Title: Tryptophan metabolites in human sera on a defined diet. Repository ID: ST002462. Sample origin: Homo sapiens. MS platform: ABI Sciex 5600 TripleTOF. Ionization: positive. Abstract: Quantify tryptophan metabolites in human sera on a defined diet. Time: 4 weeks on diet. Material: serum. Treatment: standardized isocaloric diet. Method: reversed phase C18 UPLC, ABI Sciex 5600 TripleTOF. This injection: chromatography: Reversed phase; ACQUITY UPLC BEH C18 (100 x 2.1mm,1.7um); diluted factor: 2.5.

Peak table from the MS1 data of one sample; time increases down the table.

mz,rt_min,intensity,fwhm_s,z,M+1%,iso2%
207.195,0.19,1.3e2,18,-,-,-
138.140,0.19,4.4e1,14,-,-,-
101.972,0.23,2.3e2,14,-,-,-
71.090,0.23,3.6e1,21,-,-,-
373.142,0.27,5.4e2,11,-,-,-
258.914,0.27,3.6e2,9,-,-,-
262.887,0.27,3.4e2,11,-,-,-
149.105,0.27,3.2e2,21,-,-,-
142.976,0.27,2.8e2,14,-,-,-
270.306,0.27,2.6e2,14,-,-,-
229.166,0.27,2.6e2,14,-,-,-
229.239,0.27,2.3e2,11,-,-,-
220.205,0.27,2.2e2,18,-,-,-
223.929,0.27,2.0e2,14,-,-,-
128.075,0.27,1.8e2,18,-,-,-
132.978,0.27,1.7e2,14,-,-,-
286.955,0.27,1.5e2,14,-,-,-
188.074,0.27,1.4e2,14,-,-,-
281.084,0.27,1.4e2,28,-,-,-
146.947,0.27,1.3e2,11,-,-,-
186.130,0.27,1.2e2,23,-,-,-
99.125,0.27,1.2e2,16,-,-,-
201.100,0.27,1.1e2,11,-,-,-
104.079,0.27,9.5e1,14,-,-,-
185.112,0.27,8.5e1,14,-,-,-
221.180,0.27,7.4e1,16,-,-,-
85.948,0.27,6.9e1,21,-,-,-
186.003,0.27,6.8e1,16,-,-,-
112.058,0.27,5.9e1,23,-,-,-
83.946,0.27,3.4e1,23,-,-,-
111.089,0.31,2.7e1,16,-,-,-
195.932,0.35,5.2e2,21,-,-,-
187.079,0.35,1.8e2,11,-,-,-
169.138,0.35,6.7e1,16,-,-,-
225.981,0.39,8.0e1,18,-,-,-
104.017,0.39,5.6e1,28,-,-,-
118.949,0.39,5.5e1,12,-,-,-
167.123,0.39,5.5e1,14,-,-,-
168.118,0.39,4.9e1,21,-,-,-
170.097,0.39,4.9e1,14,-,-,-
206.105,0.39,4.5e1,16,-,-,-
245.881,0.39,4.4e1,14,-,-,-
135.005,0.39,4.0e1,21,-,-,-
176.948,0.39,3.8e1,18,-,-,-
172.992,0.39,3.5e1,12,-,-,-
161.113,0.39,3.5e1,18,-,-,-
84.004,0.39,3.4e1,14,-,-,-
359.337,0.42,1.2e2,18,-,-,-
133.040,0.42,5.3e1,7,-,-,-
132.017,0.42,5.3e1,16,-,-,-
126.981,0.50,1.2e2,12,-,-,-
131.962,0.50,4.1e1,16,-,-,-
353.357,0.58,4.4e2,11,-,-,-
225.281,0.58,4.2e2,16,-,-,-
372.144,0.58,3.3e2,16,-,-,-
219.196,0.58,2.6e2,14,-,-,-
241.277,0.58,2.4e2,11,-,-,-
465.495,0.58,2.3e2,14,-,-,-
117.969,0.58,1.4e2,7,-,-,-
369.393,0.58,1.3e2,18,-,-,-
200.093,0.58,1.2e2,16,-,-,-
155.195,0.58,1.2e2,14,-,-,-
152.084,0.58,1.2e2,14,-,-,-
221.176,0.58,1.2e2,14,-,-,-
143.046,0.58,1.1e2,14,-,-,-
253.207,0.58,9.1e1,18,-,-,-
183.094,0.58,7.4e1,18,-,-,-
370.399,0.58,5.6e1,14,-,-,-
163.956,0.58,4.8e1,11,-,-,-
103.048,0.58,4.4e1,23,-,-,-
84.965,0.62,5.5e2,11,-,-,-
111.019,0.62,4.6e2,11,-,-,-
161.028,0.62,3.6e2,9,-,-,-
67.026,0.62,3.2e2,11,-,-,-
56.968,0.62,2.8e2,11,-,-,-
62.027,0.62,1.5e2,14,-,-,-
182.979,0.62,1.4e2,14,-,-,-
275.916,0.62,9.7e1,9,-,-,-
68.003,0.62,8.2e1,14,-,-,-
193.138,0.62,6.1e1,21,-,-,-
81.039,0.62,4.0e1,23,-,-,-
112.015,0.65,4.2e2,9,-,-,-
125.997,0.65,7.1e1,11,-,-,-
225.937,0.69,1.8e2,11,-,-,-
146.178,0.69,1.6e2,14,-,-,-
173.095,0.69,1.3e2,21,-,-,-
115.096,0.69,1.1e2,21,-,-,-
279.125,0.69,6.0e1,14,-,-,-
169.111,0.73,5.8e2,16,-,-,-
178.075,0.73,5.5e2,16,1,13,-
492.939,0.73,4.3e2,11,-,-,-
192.096,0.73,3.8e2,14,-,-,-
287.101,0.73,3.7e2,14,-,-,-
214.078,0.73,3.6e2,14,-,-,-
259.091,0.73,3.2e2,14,-,-,-
404.049,0.73,3.2e2,14,-,-,-
350.069,0.73,2.7e2,11,-,-,-
179.107,0.73,2.6e2,14,-,-,-
155.093,0.73,2.6e2,16,-,-,-
171.113,0.73,2.2e2,14,-,-,-
245.074,0.73,2.0e2,14,-,-,-
161.143,0.73,1.9e2,14,-,-,-
239.114,0.73,1.9e2,18,-,-,-
381.066,0.73,1.8e2,14,-,-,-
233.122,0.73,1.4e2,14,-,-,-
377.135,0.73,1.1e2,9,-,-,-
309.238,0.73,9.9e1,9,-,-,-
279.157,0.73,9.4e1,28,-,-,-
215.077,0.73,7.7e1,14,-,-,-
135.017,0.73,6.5e1,11,-,-,-
343.063,0.77,2.1e2,14,-,-,-
394.130,0.77,2.1e2,14,-,-,-
158.482,0.77,1.9e2,14,-,-,-
423.093,0.77,1.9e2,14,-,-,-
295.975,0.77,1.8e2,14,-,-,-
207.072,0.77,1.5e2,14,-,-,-
393.341,0.77,1.2e2,21,-,-,-
395.129,0.77,1.2e2,9,-,-,-
137.082,0.77,3.5e1,12,-,-,-
448.939,0.81,5.9e2,14,-,-,-
449.062,0.81,3.0e2,14,-,-,-
472.044,0.81,2.6e2,14,-,-,-
379.945,0.81,2.4e2,12,-,-,-
389.324,0.81,1.3e2,11,-,-,-
479.053,0.81,1.2e2,9,-,-,-
90.703,0.81,8.8e1,14,-,-,-
421.318,0.81,8.8e1,11,-,-,-
425.946,0.81,6.3e1,9,-,-,-
180.092,0.81,6.0e1,12,-,-,-
269.164,0.81,5.6e1,11,-,-,-
381.946,0.81,5.5e1,12,-,-,-
393.127,0.85,4.7e2,14,-,-,-
282.074,0.85,7.8e1,14,-,-,-
124.934,0.85,3.5e1,12,-,-,-
447.944,0.88,5.9e2,9,-,-,-
364.972,0.88,5.9e2,14,-,-,-
258.926,0.88,4.3e2,12,-,-,-
395.083,0.88,4.1e2,14,-,-,-
394.919,0.88,3.2e2,12,-,-,-
243.955,0.88,3.0e2,14,-,-,-
356.101,0.88,1.3e2,16,-,-,-
371.072,0.88,1.2e2,21,-,-,-
190.931,0.88,1.0e2,9,-,-,-
422.321,0.88,9.3e1,9,-,-,-
152.082,0.88,5.2e1,14,-,-,-
138.066,1.00,4.7e2,9,-,-,-
97.035,1.00,4.0e2,11,-,-,-
127.049,1.00,4.0e2,14,-,-,-
166.067,1.00,1.3e2,21,-,-,-
85.034,1.04,3.1e2,14,-,-,-
53.016,1.04,2.8e2,18,-,-,-
148.110,1.11,3.0e2,18,-,-,-
215.993,1.11,2.7e2,16,-,-,-
355.107,1.11,2.4e2,18,-,-,-
197.981,1.11,1.8e2,11,-,-,-
298.089,1.11,1.6e2,21,-,-,-
185.980,1.11,1.2e2,9,-,-,-
371.144,1.15,5.4e2,37,-,-,-
112.965,1.15,4.3e2,9,-,-,-
89.946,1.15,2.6e2,14,-,-,-
156.090,1.15,2.3e2,12,-,-,-
136.073,1.15,2.1e2,7,-,-,-
99.052,1.15,1.6e2,18,-,-,-
113.972,1.15,1.6e2,11,-,-,-
98.969,1.15,1.3e2,16,-,-,-
65.997,1.19,4.0e2,7,-,-,-
101.011,1.19,3.3e2,7,-,-,-
88.045,1.19,8.1e1,23,-,-,-
180.119,1.19,5.9e1,21,-,-,-
95.056,1.23,2.2e2,9,-,-,-
155.195,1.23,5.9e1,14,-,-,-
91.061,1.27,3.5e2,14,-,-,-
258.141,1.27,3.1e2,16,-,-,-
202.140,1.27,2.4e2,7,-,-,-
144.079,1.27,1.9e2,14,-,-,-
146.093,1.27,1.3e2,23,-,-,-
141.000,1.27,1.2e2,14,-,-,-
115.048,1.27,1.2e2,18,-,-,-
216.074,1.27,1.0e2,11,-,-,-
149.057,1.27,9.2e1,16,-,-,-
351.344,1.27,9.0e1,23,-,-,-
282.309,1.27,7.7e1,18,-,-,-
224.095,1.27,4.9e1,14,-,-,-
171.093,1.31,2.0e2,14,-,-,-
260.109,1.31,1.6e2,9,-,-,-
175.008,1.31,1.5e2,16,-,-,-
222.019,1.31,7.7e1,7,-,-,-
96.968,1.34,2.2e2,11,-,-,-
256.994,1.34,1.3e2,11,-,-,-
192.978,1.34,1.1e2,9,-,-,-
55.938,1.34,3.2e1,16,-,-,-
369.392,1.38,3.8e2,14,-,-,-
215.038,1.38,2.7e2,9,-,-,-
154.098,1.38,2.2e2,11,-,-,-
219.196,1.38,2.1e2,21,-,-,-
308.081,1.38,1.3e2,11,-,-,-
188.108,1.38,9.4e1,14,-,-,-
227.163,1.38,9.1e1,21,-,-,-
170.112,1.38,7.8e1,21,-,-,-
297.288,1.38,6.8e1,11,-,-,-
166.104,1.38,4.7e1,30,-,-,-
125.071,1.38,3.8e1,14,-,-,-
306.116,1.42,8.6e1,16,-,-,-
156.079,1.42,4.8e1,23,-,-,-
159.127,1.42,4.4e1,25,-,-,-
69.038,1.50,2.9e1,30,-,-,-
152.070,1.54,5.9e2,9,-,-,-
123.062,1.54,2.1e2,12,-,-,-
270.304,1.54,2.0e2,14,-,-,-
219.127,1.54,1.7e2,11,-,-,-
187.081,1.54,1.6e2,30,-,-,-
115.083,1.54,1.5e2,11,-,-,-
98.068,1.54,1.4e2,16,-,-,-
113.115,1.54,1.3e2,25,-,-,-
81.076,1.54,1.3e2,41,-,-,-
119.097,1.54,1.2e2,18,-,-,-
153.141,1.54,9.2e1,48,-,-,-
181.115,1.54,7.7e1,9,-,-,-
125.080,1.54,7.6e1,11,-,-,-
84.085,1.54,6.8e1,9,-,-,-
168.117,1.54,5.9e1,14,-,-,-
72.941,1.54,3.9e1,16,-,-,-
84.050,1.57,4.1e2,11,-,-,-
101.031,1.57,6.3e1,23,-,-,-
110.069,1.61,2.1e2,53,-,-,-
200.096,1.61,1.3e2,18,-,-,-
139.015,1.61,1.3e2,14,-,-,-
217.126,1.61,1.2e2,21,-,-,-
218.128,1.61,1.1e2,16,-,-,-
234.115,1.61,1.1e2,87,-,-,-
113.069,1.61,1.0e2,9,-,-,-
111.017,1.61,9.4e1,14,-,-,-
174.095,1.61,8.4e1,14,-,-,-
230.128,1.61,8.3e1,25,-,-,-
202.128,1.61,8.2e1,41,-,-,-
185.115,1.61,7.0e1,25,-,-,-
177.179,1.61,6.4e1,32,-,-,-
164.087,1.61,6.1e1,18,-,-,-
133.039,1.61,5.5e1,7,-,-,-
314.180,1.61,5.1e1,14,-,-,-
156.120,1.61,4.4e1,21,-,-,-
141.174,1.65,1.1e2,7,-,-,-
201.976,1.65,1.0e2,39,-,-,-
239.259,1.65,5.4e1,18,-,-,-
133.112,1.65,4.9e1,16,-,-,-
207.195,1.65,4.3e1,23,-,-,-
71.054,1.65,3.8e1,18,-,-,-
239.113,1.65,3.4e1,18,-,-,-
142.135,1.65,3.0e1,25,-,-,-
166.915,1.65,2.1e1,23,-,-,-
351.343,1.69,1.5e2,21,-,-,-
276.173,1.69,1.3e2,14,-,-,-
171.097,1.69,1.2e2,18,-,-,-
124.051,1.69,1.1e2,11,-,-,-
158.096,1.69,1.1e2,21,-,-,-
131.130,1.69,4.8e1,34,-,-,-
137.936,1.69,4.6e1,32,-,-,-
204.107,1.69,3.9e1,28,-,-,-
109.911,1.69,3.6e1,21,-,-,-
169.113,1.73,2.1e2,16,-,-,-
136.051,1.73,2.1e2,16,-,-,-
90.061,1.73,1.5e2,18,-,-,-
154.063,1.73,1.1e2,23,-,-,-
87.050,1.73,8.5e1,32,-,-,-
395.373,1.73,7.5e1,16,-,-,-
226.283,1.73,6.9e1,23,-,-,-
178.139,1.73,4.4e1,23,-,-,-
273.196,1.73,4.3e1,16,-,-,-
76.044,1.73,3.0e1,18,-,-,-
77.043,1.73,2.9e1,25,-,-,-
281.081,1.77,1.5e2,14,-,-,-
271.294,1.77,1.3e2,32,-,-,-
132.077,1.77,1.2e2,21,-,-,-
107.915,1.77,1.1e2,41,-,-,-
111.089,1.77,6.9e1,18,-,-,-
206.139,1.77,6.8e1,9,-,-,-
255.258,1.80,8.7e1,23,-,-,-
140.082,1.80,5.1e1,25,-,-,-
134.083,1.80,5.0e1,23,-,-,-
210.134,1.80,5.0e1,16,-,-,-
203.993,1.80,4.5e1,23,-,-,-
165.082,1.80,3.5e1,21,-,-,-
117.064,1.80,3.5e1,23,-,-,-
225.281,1.84,4.9e2,16,-,-,-
372.144,1.84,4.9e2,21,-,-,-
355.109,1.84,4.0e2,37,-,-,-
391.328,1.84,3.3e2,34,-,-,-
465.497,1.84,2.8e2,14,-,-,-
341.131,1.84,2.6e2,34,-,-,-
297.290,1.84,2.5e2,18,-,-,-
327.111,1.84,2.4e2,14,-,-,-
219.196,1.84,2.2e2,37,-,-,-
220.135,1.84,2.1e2,69,-,-,-
358.240,1.84,2.0e2,14,-,-,-
392.334,1.84,1.8e2,9,-,-,-
114.064,1.84,1.2e2,34,-,-,-
257.275,1.84,1.1e2,55,-,-,-
151.126,1.84,1.1e2,30,-,-,-
185.171,1.84,1.1e2,16,-,-,-
107.057,1.84,9.2e1,18,-,-,-
141.104,1.84,8.9e1,51,-,-,-
354.360,1.84,8.0e1,16,-,-,-
159.062,1.84,7.2e1,16,-,-,-
157.140,1.84,7.1e1,18,-,-,-
82.070,1.84,7.1e1,9,-,-,-
227.223,1.84,6.4e1,18,-,-,-
97.108,1.84,6.3e1,69,-,-,-
99.124,1.84,6.0e1,16,-,-,-
191.094,1.84,5.9e1,16,-,-,-
88.082,1.84,5.3e1,32,-,-,-
207.193,1.84,5.1e1,18,-,-,-
155.120,1.84,4.9e1,32,-,-,-
256.293,1.84,4.5e1,16,-,-,-
205.107,1.88,2.1e2,53,-,-,-
100.083,1.88,1.8e2,16,-,-,-
271.166,1.88,1.1e2,9,-,-,-
57.073,1.88,4.1e1,53,-,-,-
146.040,1.92,2.8e2,16,-,-,-
133.940,1.92,2.8e2,44,-,-,-
173.095,1.92,2.6e2,18,-,-,-
381.320,1.92,2.5e2,28,-,-,-
131.941,1.92,2.3e2,39,-,-,-
132.113,1.92,2.2e2,11,-,-,-
149.105,1.92,2.1e2,48,-,-,-
152.085,1.92,1.9e2,18,-,-,-
150.944,1.92,1.9e2,39,-,-,-
229.240,1.92,1.9e2,18,-,-,-
367.338,1.92,1.6e2,18,-,-,-
279.124,1.92,1.6e2,23,-,-,-
158.132,1.92,1.5e2,11,-,-,-
229.168,1.92,1.4e2,28,-,-,-
158.169,1.92,1.3e2,11,-,-,-
176.109,1.92,1.2e2,18,-,-,-
147.127,1.92,1.1e2,55,-,-,-
123.127,1.92,1.1e2,16,-,-,-
143.094,1.92,1.1e2,44,-,-,-
121.111,1.92,1.0e2,21,-,-,-
140.084,1.92,1.0e2,48,-,-,-
239.263,1.92,9.7e1,55,-,-,-
125.108,1.92,9.6e1,32,-,-,-
108.088,1.92,8.9e1,23,-,-,-
160.112,1.92,8.9e1,28,-,-,-
115.048,1.92,8.4e1,11,-,-,-
146.094,1.92,7.6e1,14,-,-,-
188.145,1.92,7.5e1,28,-,-,-
131.093,1.92,7.1e1,25,-,-,-
215.149,1.92,6.9e1,30,-,-,-
198.096,1.92,6.6e1,23,-,-,-
105.042,1.92,6.4e1,18,-,-,-
166.913,1.92,6.0e1,18,-,-,-
118.132,1.92,5.1e1,21,-,-,-
157.099,1.92,4.9e1,18,-,-,-
133.041,1.92,4.5e1,11,-,-,-
197.116,1.92,3.3e1,23,-,-,-
59.052,1.96,2.1e2,37,-,-,-
99.052,1.96,1.4e2,48,-,-,-
242.280,1.96,9.5e1,18,-,-,-
75.049,1.96,6.3e1,41,-,-,-
129.945,1.96,2.5e1,16,-,-,-
145.147,1.96,2.5e1,18,-,-,-
148.946,2.00,3.3e2,44,-,-,-
194.137,2.00,2.0e2,18,-,-,-
271.121,2.00,1.9e2,14,-,-,-
145.026,2.00,1.8e2,9,-,-,-
143.046,2.00,1.8e2,11,-,-,-
135.938,2.00,1.7e2,28,-,-,-
369.354,2.00,1.7e2,16,-,-,-
130.097,2.00,1.5e2,21,-,-,-
97.035,2.00,1.4e2,7,-,-,-
129.028,2.00,1.4e2,11,-,-,-
96.052,2.00,1.1e2,30,-,-,-
112.084,2.00,9.1e1,23,-,-,-
199.188,2.00,8.6e1,28,-,-,-
126.032,2.00,8.6e1,18,-,-,-
107.094,2.00,8.4e1,25,-,-,-
135.128,2.00,8.3e1,39,-,-,-
358.244,2.00,7.7e1,21,-,-,-
159.058,2.00,7.7e1,28,-,-,-
221.209,2.00,6.0e1,18,-,-,-
171.165,2.00,4.0e1,9,-,-,-
162.073,2.03,3.4e2,12,-,-,-
69.049,2.03,1.2e2,37,-,-,-
111.126,2.03,4.2e1,55,-,-,-
99.087,2.03,3.3e1,41,-,-,-
71.090,2.03,3.1e1,18,-,-,-
91.061,2.07,2.2e2,18,-,-,-
167.123,2.07,1.5e2,14,-,-,-
136.087,2.11,3.7e2,14,-,-,-
94.072,2.11,3.4e2,9,-,-,-
146.072,2.11,2.1e2,9,-,-,-
174.071,2.11,1.2e2,9,-,-,-
126.066,2.11,1.0e2,60,-,-,-
180.119,2.11,9.2e1,34,-,-,-
56.014,2.11,3.5e1,53,-,-,-
98.991,2.15,4.5e2,9,-,-,-
146.041,2.15,4.2e2,9,-,-,-
313.174,2.15,4.1e2,14,-,-,-
128.961,2.15,4.1e2,11,-,-,-
113.972,2.15,3.8e2,18,-,-,-
140.105,2.15,3.6e2,34,-,-,-
